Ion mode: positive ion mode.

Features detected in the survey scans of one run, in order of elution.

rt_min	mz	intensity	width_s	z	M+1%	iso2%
5.07	112.956	1.4e1	5	-	-	-
5.08	596.278	1.6e1	5	-	-	-
5.11	114.975	1.2e1	6	-	-	-
5.12	447.184	7.3e1	2	-	-	-
5.12	307.103	2.7e1	3	-	-	-
5.13	595.159	4.3e1	5	-	-	-
5.13	552.259	2.5e1	5	-	-	-
5.13	111.983	2.1e1	13	-	-	-
5.14	787.209	5.7e1	4	-	-	-
5.14	788.201	2.6e1	3	-	-	-
5.15	803.222	3.6e1	3	-	-	-
5.17	639.186	5.4e1	4	-	-	-
5.18	799.175	1.7e1	3	-	-	-
5.20	503.187	6.6e1	3	-	-	-
5.20	433.113	4.8e1	4	-	-	-
5.20	520.193	2.9e1	2	-	-	-
5.20	112.012	2.2e1	8	-	-	-
5.20	100.506	1.4e1	4	-	-	-
5.21	115.968	2.0e1	13	-	-	-
5.22	655.194	2.2e1	5	-	-	-
5.22	112.016	1.9e1	4	-	-	-
5.23	209.149	4.8e1	4	-	-	-
5.23	550.246	2.9e1	6	-	-	-
5.23	169.979	1.4e1	6	-	-	-
5.23	145.931	1.2e1	5	-	-	-
5.23	401.155	3.0e1	5	-	-	-
5.23	801.236	2.5e1	4	-	-	-
5.24	154.989	1.7e1	9	-	-	-
5.25	186.954	3.9e1	4	-	-	-
5.26	141.959	4.5e1	29	-	-	-
5.26	891.166	2.6e1	4	-	-	-
5.28	128.951	5.6e1	18	-	-	-
5.29	1007.224	3.3e1	4	-	-	-
5.29	509.122	1.5e1	5	-	-	-
5.29	525.121	4.2e1	4	-	-	-
5.29	1532.291	3.4e1	3	-	-	-
5.29	590.074	3.1e1	3	-	-	-
5.29	515.122	2.1e1	2	-	-	-
5.30	592.054	7.8e1	4	-	-	-
5.30	522.249	5.1e1	5	-	-	-
5.30	633.084	3.1e1	5	-	-	-
5.31	332.081	2.1e1	2	-	-	-
5.31	111.980	1.7e1	3	-	-	-
5.31	758.193	1.6e1	3	-	-	-
5.33	215.186	3.3e1	3	-	-	-
5.33	159.963	1.3e1	10	-	-	-
5.34	507.111	7.1e1	3	-	-	-
5.34	186.958	3.2e1	5	-	-	-
5.34	133.099	3.2e1	3	-	-	-
5.35	393.188	5.0e1	3	-	-	-
5.35	191.141	4.4e1	2	-	-	-
5.37	195.137	5.8e1	4	-	-	-
5.37	149.130	2.4e1	3	-	-	-
5.38	158.003	1.6e1	5	-	-	-
5.38	171.989	1.4e1	3	-	-	-
5.39	156.969	1.5e1	2	-	-	-
5.40	113.966	6.7e1	2	-	-	-
5.40	114.971	1.3e1	12	-	-	-
5.40	520.230	6.4e1	8	-	-	-
5.40	186.960	3.7e1	4	-	-	-
5.41	141.962	4.8e1	9	-	-	-
5.45	115.962	2.2e1	8	-	-	-
5.46	186.955	4.2e1	5	-	-	-
5.46	100.506	1.4e1	8	-	-	-
5.47	112.014	2.5e1	11	-	-	-
5.47	169.977	1.6e1	3	-	-	-
5.49	141.959	4.0e1	9	-	-	-
5.49	283.153	1.4e1	3	-	-	-
5.50	509.140	2.0e1	4	-	-	-
5.51	145.935	1.5e1	5	-	-	-
5.53	396.079	1.4e1	3	-	-	-
5.54	514.145	2.5e1	4	-	-	-
5.54	100.510	1.4e1	7	-	-	-
5.55	791.138	2.0e1	5	-	-	-
5.55	491.117	1.9e1	4	-	-	-
5.56	801.216	5.8e1	3	1	44	-
5.56	715.191	2.9e1	4	-	-	-
5.56	171.996	1.6e1	3	-	-	-
5.57	557.163	4.1e1	5	-	-	-
5.57	433.240	3.5e1	3	-	-	-
5.57	595.300	3.2e1	3	-	-	-
5.57	111.985	2.1e1	7	-	-	-
5.58	145.929	1.4e1	7	-	-	-
5.59	113.964	6.3e1	20	-	-	-
5.61	169.978	1.9e1	8	-	-	-
5.64	186.957	4.6e1	9	-	-	-
5.64	114.970	1.5e1	3	-	-	-
5.65	720.226	4.6e1	3	-	-	-
5.65	563.280	2.1e1	3	-	-	-
5.65	115.965	2.0e1	5	-	-	-
5.66	599.302	4.9e1	4	1	40	-
5.66	141.957	4.4e1	4	-	-	-
5.67	803.240	5.3e1	4	-	-	-
5.68	186.959	5.4e1	5	-	-	-
5.69	568.163	2.0e1	4	-	-	-
5.71	110.017	2.2e1	23	-	-	-
5.72	741.196	1.4e1	3	-	-	-
5.73	773.254	3.2e1	3	-	-	-
5.73	149.957	1.4e1	2	-	-	-
5.73	390.186	1.3e1	3	-	-	-
5.75	115.963	2.0e1	11	-	-	-
5.75	229.139	1.8e1	3	-	-	-
5.75	285.172	1.4e1	4	-	-	-
5.76	159.959	1.7e1	9	-	-	-
5.76	139.988	1.4e1	6	-	-	-
5.77	145.927	1.3e1	4	-	-	-
5.78	111.982	2.1e1	5	-	-	-
5.79	331.081	3.8e1	3	-	-	-
5.80	186.954	3.8e1	7	-	-	-
5.80	271.186	2.3e1	3	-	-	-
5.81	186.959	4.4e1	11	-	-	-
5.81	156.970	1.8e1	4	-	-	-
5.82	171.996	1.7e1	6	-	-	-
5.82	114.969	1.5e1	4	-	-	-
5.83	219.102	2.2e1	4	-	-	-
5.84	169.977	2.0e1	12	-	-	-
5.85	112.958	2.1e1	3	-	-	-
5.86	1048.436	1.5e1	6	-	-	-
5.87	111.981	2.7e1	4	-	-	-
5.87	493.124	1.4e1	4	-	-	-
5.89	775.206	3.0e1	3	-	-	-
5.91	233.982	3.1e1	3	-	-	-
5.92	141.957	3.3e1	3	-	-	-
5.93	112.016	2.6e1	13	-	-	-
5.93	689.206	2.4e1	5	-	-	-
5.93	115.966	1.9e1	5	-	-	-
5.94	1705.428	3.0e1	3	-	-	-
5.95	143.962	1.5e1	5	-	-	-
5.95	139.989	1.2e1	6	-	-	-
5.97	182.975	1.4e1	3	-	-	-
5.98	128.952	6.3e1	42	-	-	-
5.99	145.934	1.5e1	5	-	-	-
6.00	100.509	2.0e1	8	-	-	-
6.00	211.135	2.3e1	3	-	-	-
6.00	115.961	1.5e1	10	-	-	-
6.01	186.955	5.2e1	8	-	-	-
6.02	110.019	2.0e1	5	-	-	-
6.02	159.964	1.4e1	6	-	-	-
6.03	112.015	2.4e1	12	-	-	-
6.03	139.986	1.8e1	6	-	-	-
6.04	145.928	1.6e1	5	-	-	-
6.05	469.107	2.7e1	3	-	-	-
6.05	631.154	2.2e1	3	-	-	-
6.06	353.079	2.0e1	5	-	-	-
6.06	599.121	1.7e1	3	-	-	-
6.08	659.196	5.3e1	3	-	-	-
6.09	149.952	1.8e1	13	-	-	-
6.09	114.971	1.4e1	9	-	-	-
6.10	761.185	2.4e1	5	-	-	-
6.11	671.187	2.9e1	5	-	-	-
6.11	171.992	1.6e1	8	-	-	-
6.12	629.126	3.2e1	3	1	59	-
6.13	169.977	2.4e1	15	-	-	-
6.14	111.984	2.3e1	18	-	-	-
6.14	100.510	1.5e1	5	-	-	-
6.15	171.992	1.6e1	8	-	-	-
6.16	110.016	2.4e1	16	-	-	-
6.17	128.951	5.8e1	4	-	-	-
6.17	158.003	1.3e1	8	-	-	-
6.18	115.966	2.0e1	10	-	-	-
6.19	154.982	1.5e1	4	-	-	-
6.22	139.983	1.5e1	4	-	-	-
6.22	100.510	1.5e1	2	-	-	-
6.24	115.075	2.3e1	4	-	-	-
6.24	643.146	1.6e1	6	-	-	-
6.26	115.964	2.3e1	5	-	-	-
6.27	100.506	1.6e1	3	-	-	-
6.29	258.887	1.4e1	5	-	-	-
6.32	399.200	6.7e1	5	-	-	-
6.32	161.129	3.6e1	5	-	-	-
6.32	110.019	1.9e1	7	-	-	-
6.33	301.251	4.3e1	3	-	-	-
6.33	154.993	1.7e1	3	-	-	-
6.33	139.991	1.5e1	6	-	-	-
6.33	481.310	3.9e1	3	-	-	-
6.33	156.966	1.6e1	3	-	-	-
6.35	114.968	1.5e1	5	-	-	-
6.37	115.964	1.8e1	4	-	-	-
6.38	442.259	1.8e1	4	-	-	-
6.39	1540.443	1.3e1	4	-	-	-
6.40	778.233	7.4e1	3	1	57	-
6.40	556.154	6.1e1	4	-	-	-
6.40	141.960	5.5e1	18	-	-	-
6.40	824.285	4.7e1	4	-	-	-
6.40	177.054	4.7e1	3	-	-	-
6.40	817.187	4.0e1	4	1	38	-
6.40	807.196	3.5e1	3	-	-	-
6.40	1539.464	2.5e1	4	-	-	-
6.40	760.224	2.3e1	4	-	-	-
6.40	605.294	1.7e1	4	-	-	-
6.41	255.211	5.0e1	4	-	-	-
6.41	418.089	2.7e1	4	-	-	-
6.42	819.209	1.3e1	5	-	-	-
6.43	417.073	2.9e1	4	-	-	-
6.45	112.015	3.3e1	22	-	-	-
6.45	157.997	1.3e1	4	-	-	-
6.46	729.193	3.4e1	4	-	-	-
6.46	112.957	1.7e1	6	-	-	-
6.48	419.098	5.2e1	3	1	22	-
6.49	100.507	1.9e1	13	-	-	-
